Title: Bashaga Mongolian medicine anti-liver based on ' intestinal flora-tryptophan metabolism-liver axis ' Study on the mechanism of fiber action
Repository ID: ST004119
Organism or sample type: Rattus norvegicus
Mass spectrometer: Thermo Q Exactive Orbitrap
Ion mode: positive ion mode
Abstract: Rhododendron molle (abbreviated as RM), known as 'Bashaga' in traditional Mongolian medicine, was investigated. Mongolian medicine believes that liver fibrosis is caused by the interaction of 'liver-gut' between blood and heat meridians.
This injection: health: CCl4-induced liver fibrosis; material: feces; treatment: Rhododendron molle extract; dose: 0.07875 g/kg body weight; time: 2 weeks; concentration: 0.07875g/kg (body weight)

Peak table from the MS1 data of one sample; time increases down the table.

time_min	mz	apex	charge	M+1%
12.37	493.3500	1.5e6	1	29
12.37	399.3258	1.1e6	-	-
12.37	661.5006	7.6e5	-	-
12.37	432.3594	4.8e5	-	-
12.37	820.5987	3.2e5	-	-
12.37	578.3747	3.1e5	-	-
12.37	561.4855	2.9e5	-	-
12.41	312.3261	2.3e6	-	-
12.41	411.3624	1.5e6	1	39
12.41	425.3415	8.5e5	-	-
12.41	411.3257	7.7e5	-	-
12.41	556.4057	2.7e5	-	-
12.41	871.1195	2.5e5	-	-
12.41	241.1045	2.1e5	-	-
12.41	143.9589	1.9e5	-	-
12.41	208.0209	1.8e5	-	-
12.45	401.3416	9.0e5	-	-
12.45	423.3233	7.7e5	-	-
12.45	538.3882	5.5e5	-	-
12.45	200.2159	2.1e5	-	-
12.48	577.3709	7.4e5	-	-
12.48	472.4150	6.1e5	-	-
12.48	978.7619	5.4e5	1	82
12.48	693.4528	4.8e5	-	-
12.48	667.5433	3.9e5	-	-
12.48	662.5035	3.3e5	-	-
12.48	721.4498	3.2e5	-	-
12.48	340.3574	3.2e5	-	-
12.48	440.2280	2.7e5	-	-
12.48	458.3526	2.6e5	-	-
12.48	606.4275	2.6e5	-	-
12.48	450.4308	2.5e5	-	-
12.52	635.4850	2.0e6	1	40
12.52	298.3104	1.8e6	-	-
12.52	413.2661	1.1e6	-	-
12.52	479.3500	4.0e5	-	-
12.52	662.5927	3.1e5	-	-
12.52	121.0236	3.1e5	-	-
12.52	704.6157	2.7e5	-	-
12.55	645.4125	2.1e6	1	30
